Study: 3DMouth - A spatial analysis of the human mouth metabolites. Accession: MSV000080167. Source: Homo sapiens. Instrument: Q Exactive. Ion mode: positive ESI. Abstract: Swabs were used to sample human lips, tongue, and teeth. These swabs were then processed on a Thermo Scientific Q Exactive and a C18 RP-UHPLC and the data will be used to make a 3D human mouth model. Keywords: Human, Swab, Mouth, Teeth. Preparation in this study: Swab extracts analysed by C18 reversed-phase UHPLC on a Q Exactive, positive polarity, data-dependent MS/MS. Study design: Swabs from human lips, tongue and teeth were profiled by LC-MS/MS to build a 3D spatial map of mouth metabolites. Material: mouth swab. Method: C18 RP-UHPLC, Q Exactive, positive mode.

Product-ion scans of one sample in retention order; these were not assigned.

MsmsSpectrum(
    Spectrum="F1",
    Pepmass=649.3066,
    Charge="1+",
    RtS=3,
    m_z=np.array([83.050,111.045,127.077,155.072,173.082,173.898,217.109,237.297]),
    height=np.array([7,7,6,100,12,6,16,7])
)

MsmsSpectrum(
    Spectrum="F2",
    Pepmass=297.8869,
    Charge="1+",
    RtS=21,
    m_z=np.array([84.960,102.971,120.983,132.102,136.063,157.136,172.953,176.941,190.965,201.160,204.933,210.902,214.966,222.946,228.910,232.928,238.894,240.914,246.877,246.920,250.938,256.866,256.904,258.938,264.886,266.888,268.898,274.873,274.886,274.915,277.898,282.901,286.918,292.887,292.924,293.894]),
    height=np.array([26,5,3,30,4,3,5,3,3,14,5,4,3,3,19,6,10,7,5,9,7,3,100,4,15,4,6,4,3,96,9,4,3,4,5,4])
)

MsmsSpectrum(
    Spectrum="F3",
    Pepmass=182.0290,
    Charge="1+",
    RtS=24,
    m_z=np.array([90.948,113.964,116.966,130.982,131.974,136.076,141.958,144.997,156.997,158.017,159.013,159.969,160.013,161.009,165.066,172.952,175.008,176.945]),
    height=np.array([4,46,14,17,26,4,8,13,7,4,100,14,11,4,6,5,2,2])
)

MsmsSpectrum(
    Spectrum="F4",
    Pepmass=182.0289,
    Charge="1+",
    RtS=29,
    m_z=np.array([80.946,90.948,108.959,113.964,116.966,123.044,123.092,130.982,131.954,131.974,136.076,141.958,144.997,155.974,156.997,158.017,158.977,159.013,159.969,160.013,161.009,165.066,175.008,176.979]),
    height=np.array([2,8,2,100,15,2,4,22,2,56,3,18,13,2,7,4,4,99,30,12,4,2,2,3])
)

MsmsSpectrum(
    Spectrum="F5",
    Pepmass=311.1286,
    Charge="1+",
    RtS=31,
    m_z=np.array([127.088,161.935,187.031,205.039,207.041,214.166,248.005,252.144,266.013,311.129]),
    height=np.array([3,2,2,45,14,2,3,2,3,100])
)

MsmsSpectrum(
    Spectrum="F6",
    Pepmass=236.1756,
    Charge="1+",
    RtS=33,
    m_z=np.array([84.961,88.076,89.080,148.089,149.071,149.109,150.075,169.933,176.082,183.912,192.116,193.110,201.923,203.939,207.110,207.137,208.140,213.922,214.927,219.933,231.933,236.175]),
    height=np.array([3,66,3,6,22,3,2,6,6,8,3,2,10,8,3,100,15,34,3,4,5,65])
)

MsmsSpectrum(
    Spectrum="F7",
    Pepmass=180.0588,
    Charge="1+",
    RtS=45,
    m_z=np.array([84.961,88.953,111.970,114.972,116.968,121.066,128.988,129.980,129.988,130.982,135.082,137.073,138.067,139.125,139.965,139.984,140.107,140.968,142.041,145.970,147.079,150.028,156.983,157.938,157.948,157.975,157.984,158.977,159.015,163.050,163.088,165.035,174.985,176.981,180.059]),
    height=np.array([1,1,8,1,5,2,2,4,2,17,1,1,1,2,2,2,2,1,1,1,2,1,2,1,3,1,1,16,1,4,1,5,12,6,100])
)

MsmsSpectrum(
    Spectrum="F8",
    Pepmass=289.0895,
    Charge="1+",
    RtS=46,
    m_z=np.array([84.961,114.093,158.120,169.896,187.059,210.923,231.086,237.911,245.065,264.001,265.898,267.887,271.034,285.899,289.090]),
    height=np.array([3,4,9,2,4,2,2,3,3,2,2,9,2,2,100])
)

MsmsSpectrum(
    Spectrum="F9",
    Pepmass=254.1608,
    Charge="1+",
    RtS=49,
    m_z=np.array([89.060,149.071,175.050,192.077,193.080,193.097,209.103,210.106,213.922]),
    height=np.array([3,10,3,100,11,3,64,8,5])
)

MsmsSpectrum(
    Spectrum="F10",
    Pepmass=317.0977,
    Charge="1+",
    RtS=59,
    m_z=np.array([78.926,100.077,102.092,106.943,123.093,177.932,216.123,217.107,217.129,267.886,285.897,293.866,294.872]),
    height=np.array([12,24,22,13,23,11,100,14,22,26,23,15,53])
)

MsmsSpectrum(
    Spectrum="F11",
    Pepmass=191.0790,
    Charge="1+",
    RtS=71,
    m_z=np.array([80.946,83.050,84.961,101.060,105.964,106.066,107.961,111.046,116.966,117.967,128.952,129.055,133.065,139.982,140.984,144.963,147.094,149.073,149.109,154.969,155.070,163.028,167.956,167.977,168.981,169.976,173.081,174.087,175.050,175.089,191.082]),
    height=np.array([5,5,5,13,15,3,5,11,42,3,3,7,8,64,7,4,4,32,4,8,8,6,4,100,9,6,29,4,11,13,13])
)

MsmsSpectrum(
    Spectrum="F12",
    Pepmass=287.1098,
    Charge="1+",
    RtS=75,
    m_z=np.array([84.961,90.978,100.076,101.080,137.109,147.853,226.897,229.073,237.909,263.910,264.877,265.024,265.900,281.923,282.887,287.110]),
    height=np.array([8,2,100,4,2,2,4,3,15,10,4,2,4,3,3,41])
)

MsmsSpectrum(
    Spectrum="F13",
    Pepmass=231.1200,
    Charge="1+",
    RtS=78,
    m_z=np.array([84.960,102.972,171.055,171.068,174.129,192.914,194.943,208.958,210.925,212.953,214.062,215.064,231.124]),
    height=np.array([4,1,1,1,1,2,1,4,2,1,4,1,100])
)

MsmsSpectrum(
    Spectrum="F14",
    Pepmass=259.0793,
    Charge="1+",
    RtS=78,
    m_z=np.array([84.961,113.062,155.070,194.943,215.903,217.032,235.041,237.912,253.884,255.921,259.083]),
    height=np.array([4,2,18,2,4,9,3,14,3,4,100])
)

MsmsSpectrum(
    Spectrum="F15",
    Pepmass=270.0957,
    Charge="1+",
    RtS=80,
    m_z=np.array([84.961,100.077,113.965,123.092,149.072,185.015,188.081,192.914,203.026,210.923,214.062,216.893,220.907,224.127,227.042,228.918,238.919,246.886,247.052,248.905,254.132,260.935,266.916,270.096]),
    height=np.array([11,4,3,38,3,2,3,11,10,6,2,2,4,2,3,2,3,4,12,9,2,2,8,100])
)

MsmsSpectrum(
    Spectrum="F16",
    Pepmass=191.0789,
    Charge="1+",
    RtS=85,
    m_z=np.array([80.946,84.961,98.957,101.061,105.963,107.960,111.044,116.966,117.968,121.077,129.057,133.065,139.984,140.985,141.981,144.963,149.071,149.954,151.951,154.971,155.073,163.030,167.956,167.977,168.980,169.977,173.081,175.052,175.089]),
    height=np.array([4,3,3,10,10,6,8,38,4,2,4,8,61,5,3,4,21,3,2,5,5,6,4,100,13,5,16,3,3])
)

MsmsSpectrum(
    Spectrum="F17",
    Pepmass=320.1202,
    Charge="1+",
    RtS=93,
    m_z=np.array([84.961,129.054,188.082,214.062,232.072,261.133,303.101,303.145]),
    height=np.array([15,73,28,91,100,44,71,36])
)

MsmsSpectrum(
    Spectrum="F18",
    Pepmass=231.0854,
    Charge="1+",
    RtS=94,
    m_z=np.array([84.961,102.971,155.976,162.018,171.067,174.130,176.940,192.913,204.937,208.960,210.925,212.954,213.925,214.062,221.976,222.947,231.089]),
    height=np.array([16,2,2,2,2,3,3,6,3,15,9,2,2,7,2,2,100])
)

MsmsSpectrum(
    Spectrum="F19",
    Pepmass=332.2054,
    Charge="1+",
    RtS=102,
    m_z=np.array([111.045,116.108,123.093,123.118,149.061,155.071,173.083,332.206]),
    height=np.array([2,2,6,2,2,3,6,100])
)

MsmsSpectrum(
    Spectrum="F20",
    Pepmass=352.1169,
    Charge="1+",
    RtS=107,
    m_z=np.array([171.066,182.972,243.894,248.289,335.192,337.135,352.116]),
    height=np.array([9,6,8,6,9,9,100])
)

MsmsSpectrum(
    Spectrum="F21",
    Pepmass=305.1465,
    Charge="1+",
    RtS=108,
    m_z=np.array([84.961,139.074,145.073,155.072,189.065,208.061,253.883,263.907]),
    height=np.array([14,12,100,16,20,18,20,13])
)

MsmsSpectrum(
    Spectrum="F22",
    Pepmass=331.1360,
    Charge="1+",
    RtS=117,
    m_z=np.array([331.099,331.136]),
    height=np.array([5,100])
)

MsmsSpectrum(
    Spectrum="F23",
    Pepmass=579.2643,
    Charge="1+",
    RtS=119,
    m_z=np.array([214.059,301.079,301.127,302.129]),
    height=np.array([22,3,100,16])
)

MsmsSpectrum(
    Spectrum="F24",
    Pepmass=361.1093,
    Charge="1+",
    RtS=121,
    m_z=np.array([84.961,86.098,140.069,219.907,232.933,245.068,259.082,276.032,289.094,294.042,346.074]),
    height=np.array([24,32,24,18,22,31,41,25,100,38,30])
)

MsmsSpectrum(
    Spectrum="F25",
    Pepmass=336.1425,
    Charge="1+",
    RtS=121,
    m_z=np.array([99.045,158.932,214.062,327.850]),
    height=np.array([26,19,100,20])
)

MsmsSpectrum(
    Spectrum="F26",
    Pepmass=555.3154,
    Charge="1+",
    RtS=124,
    m_z=np.array([145.074,189.066,289.107,289.122,289.152,290.155]),
    height=np.array([14,7,4,5,100,18])
)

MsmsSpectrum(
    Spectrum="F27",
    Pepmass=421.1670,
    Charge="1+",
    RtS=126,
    m_z=np.array([116.109,140.069,155.071,255.192,267.721,363.169,421.166]),
    height=np.array([1,2,1,1,1,2,100])
)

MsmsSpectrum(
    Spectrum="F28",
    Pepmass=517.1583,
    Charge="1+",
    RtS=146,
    m_z=np.array([229.038,273.064,301.059,302.063,319.070,320.073]),
    height=np.array([3,3,100,15,35,5])
)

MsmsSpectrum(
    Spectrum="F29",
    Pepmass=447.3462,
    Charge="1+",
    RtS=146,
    m_z=np.array([80.038,89.061,151.088,203.025,229.041,273.068,301.059,302.068,303.068,319.070]),
    height=np.array([2,4,4,4,2,4,100,11,2,40])
)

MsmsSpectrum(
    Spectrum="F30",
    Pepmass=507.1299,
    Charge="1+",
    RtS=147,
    m_z=np.array([163.030,203.023,229.079,239.093,240.092,255.053,273.064,291.030,292.034,293.027,309.041,310.044,311.038,327.057,507.132]),
    height=np.array([3,2,3,5,5,3,5,36,5,11,100,15,29,3,3])
)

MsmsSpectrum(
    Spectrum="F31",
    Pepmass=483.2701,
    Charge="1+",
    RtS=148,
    m_z=np.array([83.086,121.076,149.071,167.081,168.085,193.097,249.159,250.163]),
    height=np.array([20,2,11,100,10,3,14,3])
)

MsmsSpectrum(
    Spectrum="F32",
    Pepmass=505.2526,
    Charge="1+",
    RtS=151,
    m_z=np.array([87.045,89.061,133.087,145.075,182.190,239.089,240.092,289.152,290.160]),
    height=np.array([2,4,3,2,28,100,11,24,4])
)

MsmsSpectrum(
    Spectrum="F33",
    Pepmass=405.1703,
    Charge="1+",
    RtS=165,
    m_z=np.array([107.072,123.093,124.097,140.069,149.071,150.076,155.072,173.083,201.075,219.079,245.104,333.157,359.171,389.184,405.172]),
    height=np.array([1,4,2,1,4,2,2,2,1,1,2,2,1,1,100])
)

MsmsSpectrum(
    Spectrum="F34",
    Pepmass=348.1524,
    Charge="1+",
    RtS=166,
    m_z=np.array([123.117,147.050,157.084,175.045,176.047,188.079,189.083,214.059,232.069,233.072,331.126,348.153]),
    height=np.array([1,1,2,8,1,23,2,3,47,5,3,100])
)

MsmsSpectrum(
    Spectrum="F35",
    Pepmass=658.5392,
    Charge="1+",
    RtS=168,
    m_z=np.array([135.945,153.956,173.984,175.977,177.993,192.010,193.099,193.990,196.006,203.994,204.977,205.987,219.008,223.998,236.036,247.992,266.044,351.048,352.052,379.006,379.043,380.041,440.094]),
    height=np.array([12,12,2,43,4,4,2,7,6,4,5,100,3,16,3,2,34,10,2,2,12,13,2])
)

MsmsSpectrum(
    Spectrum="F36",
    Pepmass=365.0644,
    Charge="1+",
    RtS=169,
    m_z=np.array([84.960,89.060,100.991,119.002,137.012,145.017,163.028,164.031,181.038,191.023,192.026,209.033,365.065]),
    height=np.array([8,2,6,15,8,8,100,5,29,100,6,18,36])
)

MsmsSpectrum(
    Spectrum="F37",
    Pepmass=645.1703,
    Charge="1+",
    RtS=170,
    m_z=np.array([84.960,100.991,119.002,137.012,145.017,163.028,164.031,181.038,191.023,192.026,209.033,365.065,366.068,367.068,383.076,384.079]),
    height=np.array([3,2,7,3,6,67,3,19,100,6,19,100,18,2,19,3])
)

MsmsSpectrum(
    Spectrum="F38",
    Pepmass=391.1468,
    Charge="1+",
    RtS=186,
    m_z=np.array([149.023,150.027,155.070,167.034,173.081,217.108,219.054,319.116,347.158,349.187,391.147]),
    height=np.array([51,4,3,7,1,1,1,3,4,2,100])
)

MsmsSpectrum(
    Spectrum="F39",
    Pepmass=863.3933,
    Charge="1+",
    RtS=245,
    m_z=np.array([83.050,101.061,111.044,113.060,127.075,129.055,153.057,155.070,156.076,173.081,174.087,179.070,197.081,199.097,217.107,218.110,241.107,261.137,345.154,389.180,390.184,413.188,431.191,433.206,457.206,819.360,863.389]),
    height=np.array([7,3,18,4,4,5,2,100,7,33,3,2,5,3,23,2,3,5,3,15,4,3,2,2,4,2,7])
)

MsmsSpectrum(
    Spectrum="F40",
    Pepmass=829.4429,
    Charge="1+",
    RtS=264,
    m_z=np.array([81.070,83.050,87.044,89.060,101.060,109.065,111.044,113.060,127.075,129.055,133.086,137.060,155.070,156.073,173.081,174.084,177.112,181.086,199.096,217.107,218.110,261.133,305.159,345.154,389.180,390.183,433.206,477.232,521.258]),
    height=np.array([2,7,4,31,3,4,16,2,5,6,16,9,100,9,39,3,3,4,7,28,3,15,4,3,10,2,8,6,3])
)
